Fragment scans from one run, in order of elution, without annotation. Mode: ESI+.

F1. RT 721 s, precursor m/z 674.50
- 653.330 | 100
- 662.290 | 47
- 654.324 | 42
- 651.317 | 33
- 655.329 | 27
- 663.296 | 26
- 664.298 | 19
- 667.276 | 13
- 656.327 | 13
- 665.333 | 13
- 661.236 | 11
- 429.083 | 11
- 652.310 | 10
- 477.297 | 10
- 341.018 | 9
- 657.334 | 9
- 670.352 | 8
- 669.285 | 8
- 661.321 | 8
- 668.259 | 7
- 652.375 | 7
- 670.207 | 7
- 347.137 | 7
- 647.225 | 6
- 587.213 | 6
- 487.284 | 6
- 657.224 | 6
- 448.310 | 6

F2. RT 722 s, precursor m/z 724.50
- 721.210 | 100
- 713.341 | 57
- 712.347 | 43
- 715.346 | 42
- 709.391 | 33
- 515.108 | 33
- 689.264 | 32
- 701.344 | 31
- 705.372 | 30
- 705.263 | 29
- 703.200 | 28
- 714.287 | 25
- 701.227 | 25
- 643.290 | 24
- 717.336 | 23
- 707.335 | 23
- 707.131 | 23
- 698.792 | 22
- 499.131 | 21
- 700.282 | 21
- 720.382 | 20
- 710.393 | 20
- 710.290 | 20
- 701.400 | 20
- 691.285 | 19

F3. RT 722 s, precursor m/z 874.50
- 855.331 | 100
- 855.095 | 95
- 860.462 | 81
- 867.427 | 78
- 869.571 | 76
- 855.457 | 75
- 868.529 | 73
- 870.782 | 68
- 850.463 | 65
- 863.537 | 63
- 867.534 | 61
- 863.333 | 61
- 855.712 | 61
- 855.957 | 61
- 861.471 | 59
- 858.800 | 58
- 853.531 | 58
- 871.380 | 56
- 850.590 | 56
- 680.388 | 54
- 863.225 | 54
- 854.440 | 54
- 859.861 | 54
- 855.575 | 51
- 860.362 | 51
- 853.837 | 51
- 736.397 | 49
- 862.221 | 49

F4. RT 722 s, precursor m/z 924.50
- 918.771 | 100
- 921.500 | 92
- 915.549 | 83
- 905.444 | 79
- 907.474 | 67
- 917.337 | 65
- 901.886 | 61
- 918.445 | 59
- 911.556 | 56
- 812.289 | 55
- 919.946 | 53
- 916.731 | 53
- 902.381 | 53
- 902.567 | 50
- 780.210 | 49
- 913.252 | 47

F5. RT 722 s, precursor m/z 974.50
- 959.956 | 100
- 953.945 | 87
- 959.808 | 85
- 959.516 | 80
- 954.087 | 78
- 965.663 | 77
- 960.094 | 76
- 959.666 | 69
- 965.523 | 61
- 971.379 | 60
- 954.232 | 58
- 971.530 | 57
- 965.950 | 55
- 954.527 | 51
- 965.810 | 51
- 971.965 | 45
- 966.106 | 44
- 971.818 | 43
- 960.516 | 42
- 971.672 | 40
- 960.235 | 39
- 953.800 | 38
- 954.372 | 35
- 971.243 | 34
- 965.388 | 33
- 963.029 | 32
- 274.095 | 32
- 966.236 | 32

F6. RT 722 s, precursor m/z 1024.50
- 1018.613 | 100
- 1015.652 | 99
- 1013.414 | 88
- 1003.523 | 85
- 1022.975 | 82
- 1008.576 | 77
- 1016.050 | 70
- 1007.843 | 68
- 1006.249 | 67
- 1019.532 | 64
- 1021.402 | 59
- 1016.231 | 59
- 1010.034 | 59
- 1020.627 | 57
- 1008.866 | 57
- 1008.128 | 54
- 1006.788 | 54
- 1019.099 | 54
- 997.485 | 54
- 1001.431 | 54
- 1010.492 | 54
- 1009.508 | 52
- 274.096 | 52
- 1016.514 | 50
- 1004.296 | 50
- 1014.579 | 50
- 1012.021 | 50
- 1000.490 | 49

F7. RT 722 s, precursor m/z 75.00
- 59.050 | 100
- 61.033 | 22
- 69.045 | 9
- 53.002 | 6
- 53.038 | 5
- 65.039 | 5
- 60.052 | 4
- 58.064 | 4
- 70.064 | 4
- 58.027 | 4
- 58.870 | 3
- 51.024 | 3
- 56.050 | 3
- 72.047 | 3

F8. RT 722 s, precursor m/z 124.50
- 118.087 | 100
- 58.066 | 60
- 59.050 | 44
- 65.040 | 23
- 59.072 | 21
- 91.056 | 17
- 73.063 | 12
- 121.031 | 11
- 122.096 | 11
- 61.036 | 10
- 103.055 | 9
- 78.035 | 9
- 84.082 | 9
- 72.082 | 8
- 109.065 | 8
- 70.065 | 8
- 108.079 | 7
- 102.046 | 7
- 55.055 | 7
- 121.080 | 7
- 114.094 | 7
- 60.048 | 6
- 119.087 | 6
- 117.148 | 6
- 79.057 | 6
- 105.070 | 6
- 115.092 | 5
- 116.075 | 4

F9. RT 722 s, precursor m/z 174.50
- 167.993 | 100
- 149.021 | 75
- 162.114 | 62
- 163.040 | 36
- 133.063 | 33
- 135.043 | 32
- 117.063 | 29
- 170.097 | 28
- 135.103 | 26
- 142.993 | 26
- 91.054 | 25
- 159.077 | 25
- 158.097 | 24
- 93.066 | 22
- 115.052 | 21
- 163.121 | 21
- 151.110 | 21
- 157.100 | 21
- 107.049 | 20
- 131.081 | 20
- 84.961 | 20
- 105.071 | 19
- 158.154 | 18
- 128.064 | 18
- 171.100 | 17
- 152.143 | 17
- 165.130 | 16
- 167.082 | 15

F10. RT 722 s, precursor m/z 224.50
- 149.024 | 100
- 205.157 | 95
- 93.070 | 49
- 217.103 | 44
- 159.062 | 37
- 165.055 | 34
- 211.130 | 31
- 91.055 | 30
- 129.071 | 29
- 173.084 | 27
- 177.053 | 25
- 73.062 | 24
- 209.114 | 24
- 222.112 | 23
- 220.180 | 23
- 219.175 | 23
- 203.065 | 23
- 193.129 | 22
- 131.083 | 21
- 206.162 | 20
- 197.116 | 19
- 105.071 | 19
- 209.184 | 19
- 121.065 | 19
- 212.119 | 18
- 77.039 | 18
- 218.112 | 18
- 117.072 | 18

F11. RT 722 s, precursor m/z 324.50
- 315.135 | 100
- 314.235 | 92
- 283.110 | 81
- 255.114 | 46
- 241.094 | 40
- 284.113 | 31
- 316.138 | 27
- 85.030 | 24
- 215.120 | 22
- 301.145 | 20
- 311.128 | 16
- 315.235 | 16
- 285.121 | 15
- 297.125 | 15
- 317.117 | 13
- 112.895 | 13
- 255.163 | 13
- 219.177 | 12
- 256.115 | 11
- 227.117 | 11
- 199.120 | 10
- 302.144 | 10
- 307.198 | 9
- 153.129 | 9
- 148.080 | 9
- 321.133 | 9
- 213.104 | 9
- 225.106 | 9

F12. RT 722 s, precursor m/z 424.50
- 414.299 | 100
- 409.196 | 56
- 415.306 | 33
- 385.306 | 26
- 339.270 | 23
- 221.084 | 23
- 410.204 | 20
- 411.202 | 19
- 295.099 | 19
- 403.296 | 18
- 321.255 | 18
- 402.283 | 17
- 412.292 | 17
- 207.030 | 15
- 161.130 | 14
- 341.017 | 14
- 404.308 | 14
- 133.097 | 13
- 417.198 | 13
- 177.113 | 12
- 413.171 | 12
- 386.312 | 11
- 405.223 | 11
- 309.160 | 11
- 415.196 | 11
- 296.110 | 11
- 401.158 | 11
- 337.240 | 11

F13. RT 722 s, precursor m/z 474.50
- 341.016 | 100
- 445.124 | 65
- 429.094 | 48
- 221.086 | 46
- 453.216 | 43
- 430.089 | 38
- 147.066 | 33
- 369.127 | 31
- 342.018 | 31
- 470.271 | 28
- 457.179 | 25
- 295.108 | 23
- 446.130 | 23
- 281.053 | 23
- 207.031 | 23
- 343.022 | 22
- 451.200 | 22
- 464.218 | 19
- 454.294 | 18
- 455.183 | 18
- 450.236 | 17
- 461.192 | 16
- 149.047 | 16
- 447.112 | 16
- 468.239 | 15
- 462.166 | 15
- 431.088 | 15
- 459.280 | 14

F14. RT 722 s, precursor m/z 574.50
- 355.263 | 100
- 373.274 | 82
- 563.288 | 41
- 357.273 | 38
- 551.324 | 37
- 561.343 | 34
- 356.269 | 34
- 385.310 | 32
- 565.273 | 31
- 374.277 | 31
- 564.331 | 28
- 569.264 | 24
- 557.271 | 23
- 553.218 | 21
- 558.295 | 21
- 567.313 | 20
- 559.469 | 20
- 553.278 | 20
- 555.259 | 19
- 552.332 | 19
- 549.297 | 18
- 563.188 | 18
- 559.250 | 16
- 337.251 | 15
- 563.416 | 15
- 556.287 | 15
- 221.080 | 13
- 567.223 | 13

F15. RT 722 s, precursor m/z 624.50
- 430.295 | 100
- 610.182 | 91
- 385.308 | 89
- 355.069 | 83
- 611.187 | 67
- 613.359 | 61
- 403.322 | 53
- 615.363 | 49
- 612.189 | 49
- 607.303 | 46
- 431.295 | 45
- 618.384 | 40
- 619.504 | 35
- 579.347 | 35
- 605.276 | 32
- 355.262 | 31
- 616.357 | 30
- 386.313 | 29
- 180.102 | 28
- 613.178 | 27
- 373.271 | 26
- 597.358 | 24
- 461.334 | 23
- 608.362 | 23
- 606.281 | 23
- 404.323 | 23
- 585.337 | 22
- 561.349 | 21

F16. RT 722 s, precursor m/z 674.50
- 653.331 | 100
- 654.338 | 41
- 662.291 | 35
- 651.317 | 29
- 655.332 | 22
- 652.330 | 17
- 477.297 | 15
- 657.346 | 14
- 663.302 | 12
- 664.325 | 12
- 669.283 | 11
- 667.348 | 10
- 429.091 | 10
- 341.021 | 10
- 666.365 | 9
- 656.347 | 9
- 333.146 | 9
- 347.134 | 9
- 448.307 | 8
- 661.279 | 7
- 430.091 | 7
- 666.252 | 7
- 660.176 | 7
- 647.232 | 6
- 629.238 | 6
- 529.207 | 6
- 478.305 | 6
- 672.359 | 6

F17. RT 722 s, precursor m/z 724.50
- 721.210 | 100
- 722.216 | 60
- 713.334 | 53
- 701.234 | 49
- 715.282 | 46
- 703.319 | 38
- 718.418 | 34
- 711.353 | 33
- 681.183 | 32
- 699.786 | 32
- 717.380 | 28
- 709.392 | 28
- 717.324 | 27
- 707.368 | 27
- 721.340 | 25
- 720.273 | 25
- 701.393 | 25
- 708.352 | 24
- 711.244 | 24
- 707.311 | 23
- 705.252 | 22
- 705.354 | 21

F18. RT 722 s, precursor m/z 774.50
- 731.688 | 100
- 751.295 | 63
- 758.222 | 61
- 758.434 | 59
- 760.646 | 52
- 760.211 | 50
- 760.409 | 43
- 766.191 | 42
- 758.577 | 41
- 771.401 | 40
- 752.399 | 39
- 751.422 | 38
- 756.007 | 36
- 756.191 | 36
- 759.576 | 33
- 763.437 | 32
- 762.453 | 32
- 751.085 | 32
- 751.185 | 32
- 757.179 | 30
- 756.395 | 30
- 769.411 | 29
- 761.461 | 29
- 752.294 | 29
- 768.297 | 27
- 751.524 | 27
- 753.132 | 27
- 112.894 | 27

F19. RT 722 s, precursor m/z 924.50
- 906.732 | 100
- 921.995 | 96
- 910.563 | 87
- 907.233 | 70
- 911.372 | 61
- 922.375 | 56
- 919.472 | 56
- 903.323 | 56
- 905.491 | 56
- 918.922 | 52
- 901.484 | 51
- 902.759 | 51
- 914.426 | 47
- 916.419 | 47
- 920.766 | 47
- 903.453 | 47
- 913.939 | 47
- 909.317 | 46
- 900.994 | 46

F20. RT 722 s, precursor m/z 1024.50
- 1016.498 | 100
- 1019.569 | 76
- 1004.930 | 73
- 1005.124 | 69
- 1022.442 | 62
- 1022.718 | 62
- 1020.445 | 62
- 1014.704 | 62
- 1012.141 | 61
- 985.248 | 61
- 1015.519 | 57
- 1009.191 | 57
- 1003.494 | 57
- 1008.470 | 54
- 997.285 | 52
- 1014.510 | 50
- 1010.979 | 50
- 1020.812 | 47
- 1014.244 | 47
- 994.048 | 47
- 1020.641 | 45
- 1007.902 | 45
- 657.238 | 44
- 1008.039 | 43

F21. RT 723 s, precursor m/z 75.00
- 59.048 | 100
- 69.043 | 17
- 61.036 | 14
- 55.053 | 11
- 53.002 | 10
- 60.083 | 8
- 70.065 | 7
- 60.049 | 5
- 72.080 | 5
- 72.043 | 5
- 54.002 | 4
- 53.037 | 4
- 56.048 | 2

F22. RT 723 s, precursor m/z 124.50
- 118.085 | 100
- 58.066 | 54
- 59.049 | 39
- 121.031 | 24
- 65.041 | 20
- 59.073 | 19
- 72.082 | 17
- 70.065 | 15
- 73.064 | 14
- 91.055 | 13
- 77.041 | 13
- 114.088 | 12
- 55.056 | 11
- 79.056 | 8
- 120.083 | 8
- 115.058 | 8
- 108.084 | 7
- 121.097 | 7
- 115.091 | 7
- 84.961 | 7
- 117.069 | 6
- 61.067 | 6
- 84.084 | 6
- 122.097 | 5
- 107.074 | 5
- 86.096 | 5
- 57.032 | 5
- 73.085 | 4

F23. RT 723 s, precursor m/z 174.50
- 167.993 | 100
- 149.024 | 97
- 135.045 | 56
- 163.038 | 35
- 84.959 | 33
- 161.096 | 32
- 170.093 | 31
- 135.106 | 29
- 143.085 | 29
- 162.115 | 28
- 114.963 | 27
- 112.897 | 26
- 142.994 | 25
- 93.070 | 24
- 149.124 | 24
- 130.086 | 23
- 128.067 | 21
- 73.065 | 21
- 147.071 | 20
- 150.024 | 20
- 139.078 | 20
- 79.054 | 19
- 159.075 | 19
- 135.016 | 19
- 107.080 | 19
- 158.157 | 17
- 171.101 | 17
- 59.051 | 17

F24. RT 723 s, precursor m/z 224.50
- 149.023 | 100
- 205.159 | 90
- 93.071 | 47
- 77.039 | 42
- 165.055 | 41
- 159.065 | 40
- 91.057 | 38
- 79.055 | 37
- 193.122 | 37
- 69.073 | 34
- 55.056 | 31
- 81.071 | 28
- 207.176 | 27
- 119.086 | 26
- 173.084 | 26
- 105.071 | 25
- 129.068 | 25
- 73.065 | 25
- 109.103 | 23
- 188.072 | 23
- 111.118 | 23
- 169.124 | 23
- 145.102 | 22
- 179.112 | 22
- 177.059 | 22
- 135.119 | 21
- 177.128 | 21
- 128.064 | 21

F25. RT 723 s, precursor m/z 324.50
- 314.233 | 100
- 283.108 | 87
- 315.135 | 85
- 255.113 | 39
- 241.097 | 34
- 85.029 | 28
- 316.135 | 26
- 284.115 | 20
- 315.235 | 20
- 255.159 | 18
- 112.896 | 13
- 227.117 | 12
- 215.118 | 11
- 212.100 | 10
- 253.127 | 10
- 210.092 | 10
- 219.173 | 9
- 317.124 | 9
- 297.125 | 8
- 313.243 | 8
- 291.210 | 8
- 281.230 | 8
- 240.089 | 7
- 201.053 | 7
- 222.103 | 7
- 269.128 | 7
- 302.226 | 7
- 256.109 | 7

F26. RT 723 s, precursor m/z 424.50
- 414.301 | 100
- 409.198 | 52
- 415.311 | 28
- 403.307 | 22
- 412.291 | 20
- 221.088 | 20
- 295.108 | 19
- 321.258 | 15
- 207.031 | 14
- 385.311 | 14
- 407.205 | 14
- 413.296 | 13
- 405.227 | 13
- 421.237 | 13
- 403.172 | 12
- 410.195 | 12
- 413.219 | 11
- 185.117 | 11
- 402.278 | 10
- 402.176 | 10
- 339.275 | 10
- 296.110 | 10
- 340.273 | 10
- 419.213 | 9
- 149.020 | 9
- 297.245 | 9
- 405.158 | 8
- 411.204 | 7

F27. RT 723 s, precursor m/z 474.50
- 341.017 | 100
- 445.120 | 83
- 429.089 | 66
- 453.207 | 57
- 369.123 | 47
- 446.118 | 42
- 470.263 | 34
- 459.186 | 32
- 221.084 | 32
- 342.022 | 29
- 207.034 | 28
- 469.236 | 26
- 430.093 | 25
- 447.119 | 24
- 147.066 | 24
- 343.011 | 24
- 459.257 | 23
- 457.192 | 23
- 464.305 | 22
- 414.295 | 22
- 455.228 | 21
- 446.280 | 20
- 471.254 | 20
- 460.258 | 20
- 112.896 | 20
- 309.137 | 19
- 371.116 | 19
- 468.297 | 19

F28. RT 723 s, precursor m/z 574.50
- 355.264 | 100
- 357.278 | 70
- 373.273 | 49
- 563.290 | 38
- 569.296 | 30
- 564.332 | 28
- 561.340 | 26
- 385.314 | 25
- 557.275 | 24
- 356.266 | 23
- 555.260 | 21
- 559.386 | 20
- 559.247 | 18
- 553.241 | 17
- 358.285 | 17
- 560.311 | 17
- 543.330 | 17
- 562.355 | 16
- 374.276 | 16
- 386.314 | 16
- 561.484 | 15
- 551.202 | 15
- 556.308 | 13
- 283.174 | 12
- 551.365 | 12
- 572.288 | 11
- 568.300 | 11
- 544.344 | 11

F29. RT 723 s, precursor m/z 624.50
- 607.293 | 100
- 610.185 | 84
- 430.297 | 83
- 385.313 | 57
- 613.361 | 56
- 612.189 | 54
- 605.274 | 53
- 403.320 | 50
- 611.194 | 50
- 355.073 | 48
- 608.294 | 44
- 597.362 | 36
- 618.388 | 34
- 431.299 | 33
- 614.370 | 32
- 615.371 | 31
- 579.356 | 28
- 609.291 | 27
- 356.076 | 26
- 619.493 | 24
- 180.102 | 23
- 305.190 | 22
- 221.086 | 20
- 619.395 | 20
- 561.346 | 19
- 620.487 | 19
- 421.333 | 18
- 617.457 | 18

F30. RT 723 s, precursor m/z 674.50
- 653.332 | 100
- 654.335 | 46
- 651.312 | 44
- 662.290 | 37
- 655.331 | 19
- 477.302 | 17
- 667.340 | 14
- 663.309 | 14
- 661.266 | 14
- 665.301 | 13
- 659.376 | 10
- 652.316 | 9
- 664.306 | 8
- 669.317 | 8
- 347.142 | 8
- 668.283 | 8
- 429.092 | 8
- 629.224 | 7
- 666.333 | 7
- 657.255 | 6
- 657.324 | 6
- 659.236 | 6
- 652.347 | 6
- 656.373 | 6
- 672.285 | 5
- 462.284 | 5
- 649.299 | 5
- 343.145 | 5

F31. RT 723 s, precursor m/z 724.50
- 721.210 | 100
- 711.366 | 61
- 701.386 | 57
- 704.190 | 50
- 703.209 | 49
- 722.219 | 49
- 515.100 | 47
- 709.349 | 46
- 707.331 | 38
- 713.341 | 36
- 702.383 | 35
- 705.224 | 34
- 720.389 | 34
- 683.352 | 31
- 719.350 | 31
- 703.326 | 31
- 516.294 | 29
- 712.338 | 29
- 499.104 | 29
- 705.307 | 29
- 717.338 | 28
- 718.245 | 28
- 705.171 | 27
- 715.376 | 27
- 715.293 | 27
- 710.290 | 25
- 714.328 | 24
- 704.379 | 24

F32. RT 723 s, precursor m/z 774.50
- 731.685 | 100
- 751.629 | 29
- 751.293 | 28
- 755.355 | 27
- 751.407 | 26
- 759.233 | 26
- 760.658 | 25
- 761.442 | 25
- 751.530 | 23
- 758.212 | 23
- 732.697 | 21
- 751.213 | 20
- 760.401 | 17
- 760.189 | 17
- 766.429 | 17
- 751.080 | 17
- 758.568 | 16
- 633.763 | 16
- 756.188 | 16
- 754.325 | 16
- 756.074 | 15
- 761.219 | 15
- 691.296 | 15
- 769.417 | 14
- 750.959 | 14
- 752.259 | 13
- 755.741 | 13
- 763.482 | 12

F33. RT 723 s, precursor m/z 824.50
- 777.705 | 100
- 808.833 | 65
- 731.691 | 57
- 809.504 | 41
- 807.453 | 39
- 805.431 | 34
- 802.412 | 33
- 820.326 | 32
- 804.281 | 30
- 815.570 | 29
- 820.457 | 28
- 810.320 | 27
- 809.344 | 27
- 801.453 | 27
- 813.516 | 26
- 821.521 | 26
- 820.075 | 25
- 815.326 | 24
- 815.671 | 23
- 806.462 | 23

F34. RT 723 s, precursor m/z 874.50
- 865.634 | 100
- 855.211 | 73
- 860.341 | 68
- 851.063 | 68
- 853.200 | 63
- 854.119 | 61
- 852.451 | 61
- 855.713 | 59
- 857.357 | 57
- 855.092 | 57
- 274.089 | 56
- 856.532 | 54
- 861.470 | 52
- 855.587 | 52
- 855.957 | 52
- 854.769 | 48
- 851.966 | 47
- 722.378 | 44
- 867.423 | 43
- 869.504 | 43
- 850.601 | 43
- 858.362 | 43
- 855.471 | 43
- 870.578 | 41
- 860.462 | 41
- 854.423 | 41
- 862.473 | 41
- 862.040 | 41

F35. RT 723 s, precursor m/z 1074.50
- 274.091 | 100
- 1057.054 | 68
- 1072.917 | 45
- 1056.022 | 45
- 1057.528 | 44
- 1063.826 | 43
- 1067.033 | 43
- 1069.044 | 42
- 1060.467 | 41
- 1057.805 | 41
- 292.102 | 41
- 1059.554 | 40
- 1068.351 | 40
- 1052.530 | 40
- 1056.948 | 39
- 1052.276 | 39
- 204.084 | 39
- 1066.788 | 38
- 1051.970 | 38
- 1063.315 | 38
- 1070.550 | 35
- 1055.126 | 35

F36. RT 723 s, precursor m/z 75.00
- 59.048 | 100
- 69.043 | 25
- 53.002 | 13
- 53.038 | 12
- 61.039 | 11
- 58.067 | 9
- 70.063 | 8
- 60.079 | 7
- 60.050 | 6
- 61.025 | 4
- 65.036 | 4
- 56.047 | 3
- 51.020 | 3
- 50.013 | 3

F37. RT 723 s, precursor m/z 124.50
- 118.086 | 100
- 58.065 | 45
- 59.050 | 44
- 73.065 | 19
- 107.068 | 15
- 72.081 | 15
- 121.035 | 14
- 70.064 | 12
- 105.063 | 11
- 65.037 | 11
- 77.040 | 11
- 114.093 | 10
- 109.011 | 10
- 115.056 | 10
- 59.071 | 9
- 101.062 | 8
- 97.067 | 8
- 92.055 | 8
- 84.081 | 7
- 60.048 | 7
- 100.073 | 6
- 109.086 | 6
- 61.030 | 6
- 119.086 | 6
- 122.098 | 6
- 91.053 | 6
- 108.083 | 6
- 106.063 | 6

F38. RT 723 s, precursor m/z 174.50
- 167.995 | 100
- 149.024 | 67
- 135.045 | 53
- 163.040 | 39
- 114.962 | 36
- 142.992 | 36
- 133.067 | 34
- 105.071 | 32
- 84.962 | 32
- 91.055 | 32
- 156.088 | 31
- 73.067 | 28
- 162.115 | 27
- 93.071 | 27
- 151.115 | 26
- 171.154 | 26
- 152.146 | 26
- 84.082 | 25
- 136.029 | 24
- 135.106 | 24
- 172.104 | 24
- 159.067 | 23
- 55.055 | 22
- 137.103 | 21
- 77.041 | 21
- 143.081 | 21
- 69.071 | 19
- 111.078 | 19

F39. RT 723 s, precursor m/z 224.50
- 149.024 | 100
- 205.160 | 58
- 159.066 | 48
- 79.056 | 33
- 91.055 | 30
- 69.071 | 30
- 177.057 | 30
- 145.102 | 27
- 77.039 | 27
- 93.072 | 26
- 193.128 | 25
- 95.086 | 25
- 109.100 | 23
- 217.104 | 23
- 55.055 | 22
- 121.030 | 22
- 112.895 | 22
- 57.071 | 21
- 135.116 | 21
- 165.055 | 20
- 115.053 | 20
- 180.172 | 20
- 208.172 | 20
- 105.075 | 20
- 147.107 | 19
- 203.060 | 18
- 219.180 | 18
- 111.117 | 17

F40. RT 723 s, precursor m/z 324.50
- 314.233 | 100
- 283.106 | 78
- 315.135 | 77
- 255.115 | 52
- 241.098 | 34
- 85.029 | 32
- 255.163 | 25
- 315.233 | 17
- 227.121 | 17
- 215.116 | 17
- 316.135 | 16
- 240.095 | 15
- 219.175 | 12
- 112.894 | 11
- 313.276 | 11
- 242.105 | 10
- 269.127 | 10
- 301.143 | 10
- 228.116 | 10
- 284.109 | 10
- 212.103 | 9
- 207.098 | 9
- 226.077 | 9
- 256.117 | 8
- 171.117 | 8
- 311.130 | 8
- 238.097 | 8
- 213.104 | 8

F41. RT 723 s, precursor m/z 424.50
- 414.303 | 100
- 409.196 | 63
- 185.119 | 45
- 415.306 | 39
- 415.256 | 21
- 295.105 | 15
- 339.270 | 15
- 385.313 | 15
- 412.291 | 13
- 221.086 | 13
- 402.272 | 13
- 418.211 | 13
- 321.258 | 11
- 112.896 | 11
- 413.251 | 10
- 367.303 | 10
- 385.156 | 10
- 332.229 | 10
- 403.330 | 10
- 403.272 | 10
- 341.016 | 9
- 419.205 | 9
- 411.210 | 9
- 410.181 | 9
- 207.033 | 8
- 407.133 | 8
- 406.173 | 8
- 413.314 | 8

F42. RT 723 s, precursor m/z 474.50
- 445.121 | 100
- 341.020 | 85
- 429.092 | 82
- 446.125 | 48
- 369.127 | 44
- 221.084 | 43
- 342.026 | 35
- 147.066 | 33
- 453.218 | 32
- 281.055 | 32
- 430.097 | 29
- 467.199 | 28
- 470.265 | 25
- 343.015 | 24
- 447.118 | 24
- 283.157 | 23
- 295.107 | 22
- 207.029 | 21
- 459.169 | 19
- 415.308 | 19
- 414.313 | 19
- 457.194 | 19
- 458.312 | 18
- 149.051 | 18
- 471.176 | 17
- 469.238 | 17
- 472.279 | 17
- 459.273 | 17

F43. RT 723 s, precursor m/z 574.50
- 357.277 | 100
- 373.272 | 57
- 355.263 | 54
- 358.283 | 30
- 561.318 | 30
- 356.269 | 21
- 385.311 | 19
- 557.274 | 15
- 567.300 | 14
- 563.283 | 14
- 337.253 | 14
- 374.279 | 14
- 564.345 | 13
- 562.348 | 12
- 551.234 | 11
- 565.343 | 11
- 570.320 | 10
- 572.345 | 10
- 560.319 | 9
- 565.300 | 9
- 553.229 | 9
- 563.417 | 9
- 543.328 | 9
- 571.415 | 8
- 375.284 | 8
- 560.275 | 8
- 551.376 | 8
- 561.479 | 7

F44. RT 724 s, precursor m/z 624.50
- 607.285 | 100
- 610.185 | 79
- 430.297 | 63
- 385.310 | 52
- 355.070 | 46
- 611.185 | 44
- 403.319 | 38
- 613.366 | 32
- 619.495 | 31
- 608.299 | 29
- 615.382 | 27
- 612.188 | 27
- 431.289 | 26
- 605.273 | 24
- 616.372 | 21
- 618.378 | 19
- 579.355 | 16
- 356.067 | 16
- 180.104 | 16
- 597.366 | 15
- 386.314 | 15
- 561.344 | 14
- 609.285 | 14
- 613.184 | 13
- 355.267 | 13
- 604.314 | 13
- 617.467 | 13
- 421.334 | 12

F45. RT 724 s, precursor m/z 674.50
- 653.333 | 100
- 662.284 | 41
- 654.338 | 41
- 651.318 | 27
- 655.334 | 20
- 663.300 | 18
- 667.342 | 15
- 429.086 | 14
- 664.285 | 13
- 661.248 | 13
- 665.280 | 11
- 652.330 | 11
- 629.244 | 10
- 477.292 | 9
- 672.367 | 9
- 657.329 | 8
- 664.336 | 8
- 671.323 | 7
- 668.346 | 7
- 672.466 | 7
- 667.188 | 7
- 448.304 | 7
- 430.090 | 6
- 651.252 | 6
- 644.264 | 6
- 649.256 | 6
- 657.228 | 6
- 669.303 | 6

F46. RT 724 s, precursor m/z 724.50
- 721.214 | 100
- 713.366 | 51
- 722.214 | 45
- 704.384 | 40
- 717.384 | 37
- 712.407 | 32
- 714.414 | 31
- 718.127 | 30
- 701.349 | 29
- 703.331 | 27
- 703.206 | 27
- 657.339 | 26
- 674.407 | 25
- 707.352 | 25
- 683.197 | 24
- 709.234 | 23
- 516.301 | 23
- 705.341 | 23
- 702.385 | 22
- 667.218 | 21
- 689.256 | 21
- 515.118 | 20
- 720.381 | 20
- 717.238 | 20
- 480.281 | 20
- 699.289 | 20
- 719.304 | 19
- 710.275 | 18

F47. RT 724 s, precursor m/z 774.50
- 731.686 | 100
- 751.408 | 19
- 758.216 | 18
- 732.700 | 17
- 751.516 | 15
- 760.217 | 15
- 633.754 | 14
- 751.300 | 13
- 769.390 | 13
- 752.337 | 12
- 765.374 | 12
- 757.328 | 10
- 755.379 | 10
- 760.668 | 10
- 751.180 | 10
- 755.962 | 9
- 711.128 | 9
- 759.217 | 8
- 756.307 | 8
- 759.389 | 8
- 604.781 | 7
- 762.380 | 7
- 769.330 | 7
- 765.087 | 7
- 753.307 | 7
- 771.328 | 7
- 767.460 | 6
- 758.577 | 6

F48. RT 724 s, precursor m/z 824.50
- 777.688 | 100
- 731.692 | 40
- 778.688 | 24
- 810.053 | 20
- 815.654 | 20
- 805.462 | 18
- 815.064 | 18
- 806.435 | 17
- 820.573 | 17
- 809.220 | 16
- 807.441 | 15
- 804.281 | 15
- 817.316 | 14
- 815.445 | 14
- 810.196 | 14

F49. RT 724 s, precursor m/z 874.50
- 862.235 | 100
- 859.641 | 90
- 855.601 | 83
- 853.574 | 79
- 855.470 | 77
- 864.198 | 70
- 855.348 | 60
- 858.499 | 55
- 853.421 | 55
- 862.482 | 50
- 870.447 | 50
- 859.433 | 50
- 867.453 | 50
- 865.594 | 50
- 854.419 | 47
- 850.443 | 47
- 869.493 | 45
- 870.320 | 45
- 861.154 | 45
- 860.193 | 45
- 857.075 | 45
- 865.373 | 43
- 859.960 | 43
- 866.396 | 40
- 853.211 | 40
- 850.679 | 40
- 866.550 | 38
- 861.237 | 38

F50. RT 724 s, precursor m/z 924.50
- 911.485 | 100
- 921.756 | 63
- 905.638 | 59
- 909.522 | 56
- 905.954 | 49
- 916.964 | 47
- 909.824 | 45
- 904.861 | 45
- 910.547 | 44
- 906.245 | 44
- 919.665 | 40
- 912.551 | 39
- 914.140 | 39
- 914.575 | 39
- 919.098 | 38
- 916.449 | 37
- 911.280 | 37
- 921.421 | 35
- 915.727 | 33
- 909.008 | 33

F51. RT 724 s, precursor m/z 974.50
- 959.950 | 100
- 959.803 | 75
- 965.955 | 71
- 959.663 | 63
- 960.092 | 60
- 965.810 | 60
- 953.943 | 59
- 965.664 | 56
- 965.520 | 51
- 971.810 | 49
- 954.229 | 48
- 965.386 | 46
- 971.526 | 45
- 971.667 | 44
- 954.083 | 37
- 971.381 | 36
- 959.521 | 32
- 953.799 | 32
- 960.240 | 31
- 954.372 | 29
- 274.091 | 29
- 966.087 | 29
- 966.239 | 27
- 969.245 | 25
- 971.960 | 25
- 954.518 | 25
- 960.372 | 25
- 953.663 | 24

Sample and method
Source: Homo sapiens
MS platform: TripleTOF 5600+
Study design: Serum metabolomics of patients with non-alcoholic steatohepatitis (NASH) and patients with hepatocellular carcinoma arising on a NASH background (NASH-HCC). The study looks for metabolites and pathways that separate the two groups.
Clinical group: NASH without carcinoma
Material: serum
Method: SWATH positive mode
Dataset: Metabolomics and Lipidomics Screening Reveal Reprogrammed Signaling Pathways toward Cancer Development in Non-Alcoholic Steatohepatitis
